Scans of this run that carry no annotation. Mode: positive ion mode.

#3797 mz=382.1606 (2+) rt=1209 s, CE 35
320.178=123 338.253=1000 367.587=60 368.358=28 372.614=28

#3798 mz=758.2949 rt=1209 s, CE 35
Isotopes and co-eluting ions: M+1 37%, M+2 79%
454.179=26 472.258=45 474.235=54 480.220=31 481.185=25 482.233=96 500.178=25 521.316=24 589.216=26 590.298=24 591.267=56 593.232=53 608.333=44 609.257=89 617.303=125 618.209=126 619.229=304 635.125=135 636.253=336 637.176=766 711.339=42 712.351=103 721.321=70 722.311=198 730.218=31 738.743=178 739.548=590 740.233=1000

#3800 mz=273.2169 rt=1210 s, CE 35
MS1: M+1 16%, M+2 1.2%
86.087=625 112.058=685 130.015=517 131.110=87 132.135=655 133.148=43 168.147=145 172.090=34 184.907=30 186.118=1000 187.173=119 196.074=68 214.110=89 227.254=709 228.152=88 255.018=42

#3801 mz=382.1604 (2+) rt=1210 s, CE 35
320.267=119 338.240=1000 367.636=42

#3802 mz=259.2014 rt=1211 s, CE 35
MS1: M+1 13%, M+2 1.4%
100.078=1000

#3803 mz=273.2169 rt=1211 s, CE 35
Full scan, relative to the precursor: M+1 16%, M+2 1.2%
83.090=28 86.016=515 87.106=233 112.068=411 113.130=295 130.027=467 131.081=300 132.067=401 133.090=313 167.985=126 169.077=190 173.119=114 186.150=385 187.189=870 197.010=25 213.993=36 215.154=124 228.202=1000 232.987=43 256.144=178 257.020=48 264.917=52

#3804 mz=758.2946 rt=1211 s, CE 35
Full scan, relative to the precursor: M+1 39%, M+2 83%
454.292=27 456.253=30 472.233=45 473.384=33 474.273=42 481.191=28 482.243=78 500.282=28 589.174=29 591.348=64 592.368=26 593.323=43 608.476=38 609.351=102 617.258=102 618.234=113 619.233=350 635.211=180 636.423=481 637.249=671 711.495=37 712.368=109 721.339=55 722.286=188 730.287=33 738.338=54 739.424=588 740.283=1000

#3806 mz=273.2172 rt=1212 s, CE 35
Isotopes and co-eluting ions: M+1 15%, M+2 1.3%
86.104=706 112.040=624 113.118=33 130.012=779 132.153=538 158.100=26 168.197=227 186.050=1000 187.191=141 195.975=56 214.062=73 215.066=35 227.267=793 255.074=63 256.011=33

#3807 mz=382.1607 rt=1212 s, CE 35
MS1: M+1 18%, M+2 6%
320.252=123 338.197=1000 367.651=49

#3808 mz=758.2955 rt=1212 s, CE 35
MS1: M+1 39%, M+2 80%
454.133=25 456.415=22 472.213=46 474.276=56 480.246=31 481.186=22 482.203=89 500.128=25 521.286=28 589.276=23 591.249=62 593.320=53 608.175=28 609.284=90 617.219=100 618.231=101 619.221=303 635.171=144 636.330=344 637.284=680 711.283=43 712.305=96 721.253=48 722.288=147 730.267=32 738.448=67 739.245=359 740.254=1000

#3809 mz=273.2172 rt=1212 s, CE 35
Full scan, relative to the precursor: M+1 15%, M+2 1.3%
86.069=514 87.101=262 112.052=469 113.036=376 130.099=523 131.084=369 132.058=458 133.164=325 158.051=28 167.097=31 168.137=55 169.140=116 186.147=405 187.183=813 196.229=88 197.184=41 214.001=24 215.127=158 227.112=50 228.277=1000 256.096=142 257.154=41 257.843=34

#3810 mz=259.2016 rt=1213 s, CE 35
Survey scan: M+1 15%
100.085=1000 231.110=24

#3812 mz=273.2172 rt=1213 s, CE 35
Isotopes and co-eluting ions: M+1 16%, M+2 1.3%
82.997=27 86.101=680 86.976=58 112.112=617 113.089=27 130.061=659 131.080=83 132.129=566 133.160=32 168.097=158 186.086=1000 187.155=118 196.041=76 214.157=96 227.252=748 252.947=22 254.957=55 256.271=29 263.932=33

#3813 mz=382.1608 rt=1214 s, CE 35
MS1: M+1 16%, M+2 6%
320.234=144 338.190=1000 367.798=36

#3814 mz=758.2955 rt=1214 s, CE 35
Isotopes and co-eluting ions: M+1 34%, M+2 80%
454.313=26 472.243=37 474.354=58 480.223=34 481.319=38 482.295=91 500.279=32 519.302=24 589.298=33 591.265=61 593.219=57 607.342=26 608.543=43 609.271=74 617.247=110 618.356=151 619.319=320 635.191=154 636.331=365 637.226=735 711.297=49 712.330=90 721.267=63 722.392=183 730.188=26 738.710=134 739.542=526 740.256=1000

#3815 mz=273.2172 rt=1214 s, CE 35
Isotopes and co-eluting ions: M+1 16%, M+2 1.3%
86.079=622 87.034=394 112.059=563 113.127=356 114.004=84 130.078=643 131.041=381 132.088=506 157.980=41 158.919=34 168.153=111 169.177=229 181.141=25 186.188=554 187.204=993 196.225=136 197.145=65 213.988=48 215.192=37 227.102=162 228.214=1000 242.239=61 244.016=50 256.211=206 257.132=68 264.931=30 265.726=68

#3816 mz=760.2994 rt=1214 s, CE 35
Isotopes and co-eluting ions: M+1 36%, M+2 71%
456.290=25 474.308=58 476.250=31 482.297=32 483.412=32 484.198=90 591.442=30 592.520=30 593.344=51 610.240=26 611.316=79 618.235=39 619.225=137 620.396=122 621.288=202 636.338=64 637.412=201 638.442=409 639.223=515 712.265=42 713.298=45 714.240=67 722.401=27 723.490=84 724.322=132 740.656=203 741.321=408 742.260=1000

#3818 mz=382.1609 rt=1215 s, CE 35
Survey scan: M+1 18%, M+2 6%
320.234=156 321.285=32 338.228=1000 339.248=193

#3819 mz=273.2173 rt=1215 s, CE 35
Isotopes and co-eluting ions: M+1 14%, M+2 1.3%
86.047=615 112.117=689 114.150=47 130.080=498 132.131=562 158.199=42 168.202=164 172.208=43 186.094=1000 196.051=39 214.050=67 227.232=860

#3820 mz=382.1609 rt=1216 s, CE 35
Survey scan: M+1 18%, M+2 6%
320.279=148 321.307=67 338.315=1000 339.236=387

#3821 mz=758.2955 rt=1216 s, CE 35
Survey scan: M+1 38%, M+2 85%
454.120=20 472.205=45 474.312=49 480.166=22 481.209=22 482.194=83 500.199=23 521.307=22 589.276=22 590.691=29 591.367=44 593.317=38 608.296=21 609.326=56 617.192=90 618.378=124 619.303=236 635.203=108 636.346=301 637.180=513 710.563=20 711.452=45 712.284=77 721.308=57 722.291=149 730.314=22 739.160=456 740.235=1000

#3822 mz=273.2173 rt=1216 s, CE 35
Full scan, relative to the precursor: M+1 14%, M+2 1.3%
83.046=36 86.079=521 112.056=447 113.097=403 114.126=115 130.071=453 131.024=348 132.083=453 133.152=383 168.041=77 169.096=105 182.194=20 186.095=493 187.167=1000 189.235=25 196.154=106 197.101=51 214.014=40 215.100=90 242.152=338 244.076=24 246.283=23 250.856=26 256.147=224 257.181=23 265.317=63

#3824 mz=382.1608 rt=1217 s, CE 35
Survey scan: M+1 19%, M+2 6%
320.213=177 321.290=31 338.212=1000 339.257=206

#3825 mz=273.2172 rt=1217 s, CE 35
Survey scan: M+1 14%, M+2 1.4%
83.076=44 112.096=577 130.107=769 132.044=740 157.971=34 168.155=212 186.010=1000 186.841=22 196.006=52 213.989=137 227.223=860

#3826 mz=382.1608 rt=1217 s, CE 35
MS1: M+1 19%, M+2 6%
320.285=152 321.215=190 338.256=876 339.265=1000

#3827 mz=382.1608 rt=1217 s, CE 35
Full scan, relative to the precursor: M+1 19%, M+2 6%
320.256=39 321.342=39 322.232=144 338.265=140 339.273=201 340.260=1000

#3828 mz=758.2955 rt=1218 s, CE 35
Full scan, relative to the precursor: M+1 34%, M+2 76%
261.174=23 472.338=37 474.342=38 480.122=28 481.233=23 482.290=95 521.252=26 589.230=23 591.189=59 592.250=27 593.231=54 608.398=27 609.229=72 617.226=94 618.212=116 619.196=281 635.130=111 636.257=246 637.199=594 710.314=22 711.402=52 712.270=89 721.436=79 722.337=168 730.249=22 738.519=82 739.421=511 740.288=1000

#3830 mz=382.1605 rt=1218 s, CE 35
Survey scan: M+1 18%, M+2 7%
320.287=169 321.260=36 338.187=1000 339.218=179

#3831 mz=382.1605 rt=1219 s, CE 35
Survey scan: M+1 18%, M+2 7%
320.204=132 321.258=172 338.265=773 339.173=1000

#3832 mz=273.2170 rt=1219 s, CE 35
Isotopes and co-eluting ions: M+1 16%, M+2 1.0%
83.060=21 86.084=456 112.099=435 130.097=594 132.121=505 168.109=120 172.216=35 186.147=1000 196.052=24 214.054=98 227.214=647 255.060=22 263.983=27

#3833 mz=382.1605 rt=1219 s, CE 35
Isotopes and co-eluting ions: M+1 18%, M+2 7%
320.240=45 321.238=46 322.264=160 338.246=148 339.259=246 340.240=1000

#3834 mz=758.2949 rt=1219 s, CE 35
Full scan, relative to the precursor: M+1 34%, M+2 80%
454.272=24 472.196=36 474.214=47 482.237=88 519.204=25 521.243=21 589.235=21 591.283=59 593.291=40 608.389=23 609.247=65 617.338=86 618.486=134 619.347=197 635.161=117 636.221=232 637.211=552 711.510=55 712.416=77 721.478=75 722.349=135 739.186=425 740.234=1000

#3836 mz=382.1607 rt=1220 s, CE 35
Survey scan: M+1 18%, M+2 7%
320.234=174 321.293=29 338.238=1000 339.182=182

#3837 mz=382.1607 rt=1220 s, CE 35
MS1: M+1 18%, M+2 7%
320.256=135 321.272=70 338.299=1000 339.260=365

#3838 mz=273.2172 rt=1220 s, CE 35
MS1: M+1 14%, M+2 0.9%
86.070=556 112.119=497 114.058=77 130.142=624 132.128=550 157.917=23 168.083=178 172.109=50 186.068=1000 196.152=35 214.154=102 227.224=705 255.148=51

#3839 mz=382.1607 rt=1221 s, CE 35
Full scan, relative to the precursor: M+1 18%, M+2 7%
320.240=44 321.236=46 322.220=144 338.227=139 339.259=268 340.265=1000

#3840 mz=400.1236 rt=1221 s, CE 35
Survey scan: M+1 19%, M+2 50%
152.035=1000 363.936=55 381.348=20 382.201=32

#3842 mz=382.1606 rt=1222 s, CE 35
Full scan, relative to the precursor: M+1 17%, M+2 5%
320.224=178 321.299=40 338.221=1000 339.202=185

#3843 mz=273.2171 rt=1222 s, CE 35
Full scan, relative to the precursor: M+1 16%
83.058=21 86.057=562 112.104=452 114.148=78 130.026=594 132.105=555 157.998=39 168.151=185 172.104=52 186.112=1000 196.140=31 213.127=32 214.114=94 227.232=654 255.032=121 264.081=33 264.841=28

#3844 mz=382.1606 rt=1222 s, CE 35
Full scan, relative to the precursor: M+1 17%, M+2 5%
320.244=149 321.273=64 338.320=1000 339.257=314

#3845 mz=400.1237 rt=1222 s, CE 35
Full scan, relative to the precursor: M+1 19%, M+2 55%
152.046=1000 363.933=54 382.106=39 390.788=32

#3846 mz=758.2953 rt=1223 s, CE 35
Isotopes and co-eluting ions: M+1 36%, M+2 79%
454.220=29 472.214=42 474.209=50 480.176=30 482.336=92 500.234=27 575.174=26 591.295=70 592.166=30 593.282=42 607.395=29 609.318=65 617.281=108 618.339=140 619.232=323 635.134=123 636.265=318 637.246=594 694.051=31 711.514=59 712.326=77 720.397=26 721.488=81 722.300=165 730.150=35 738.404=91 739.392=528 740.290=1000

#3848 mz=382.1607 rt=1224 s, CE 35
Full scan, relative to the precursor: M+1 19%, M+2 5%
320.196=169 321.201=35 338.269=1000 339.248=160 366.788=28

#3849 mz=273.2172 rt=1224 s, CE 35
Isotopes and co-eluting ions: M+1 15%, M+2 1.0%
83.048=42 112.124=507 130.087=601 158.176=22 168.123=162 172.167=39 186.161=1000 187.227=31 196.156=44 214.155=89 227.215=640 255.067=87 264.084=31 264.745=24

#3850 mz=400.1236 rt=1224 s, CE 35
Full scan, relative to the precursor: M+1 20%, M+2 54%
152.074=1000 363.990=50 382.152=39

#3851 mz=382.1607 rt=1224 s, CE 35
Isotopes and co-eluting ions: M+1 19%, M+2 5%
320.243=139 321.228=57 338.260=1000 339.259=301

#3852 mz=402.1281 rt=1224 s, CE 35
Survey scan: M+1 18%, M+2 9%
152.050=314 153.111=222 154.106=1000 244.208=20 365.053=22 366.120=58 383.023=53 384.116=84 393.296=22 395.324=40

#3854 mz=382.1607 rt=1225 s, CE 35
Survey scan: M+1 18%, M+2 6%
320.267=183 321.260=35 338.239=1000 339.212=183 366.838=25

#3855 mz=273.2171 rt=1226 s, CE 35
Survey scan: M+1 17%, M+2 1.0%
83.000=33 86.036=706 112.143=610 114.048=221 130.130=758 131.171=35 148.001=29 158.075=36 168.104=180 172.161=44 186.061=1000 196.082=32 214.190=91 215.121=28 227.229=816 245.120=20 255.049=160 264.163=53

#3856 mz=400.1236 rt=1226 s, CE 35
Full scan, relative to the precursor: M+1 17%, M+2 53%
152.058=1000 363.961=72 381.315=41 382.180=67 391.338=24

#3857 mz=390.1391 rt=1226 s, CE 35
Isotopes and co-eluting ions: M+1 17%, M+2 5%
149.104=67 173.143=102 187.078=35 189.079=54 191.003=71 197.101=40 215.062=165 229.126=142 233.138=64 246.921=95 249.084=26 284.068=634 285.216=28 301.165=34 306.918=22 318.358=91 319.025=571 336.948=1000 354.070=96 354.874=636 371.314=28 372.144=53

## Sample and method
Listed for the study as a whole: Physcomitrium patens, blank sample
MS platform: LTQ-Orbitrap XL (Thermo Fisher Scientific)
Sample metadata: treatment: 18O treatment; organism: Physcomitrium patens; strain: Gransden; tissue: gametophore
Study: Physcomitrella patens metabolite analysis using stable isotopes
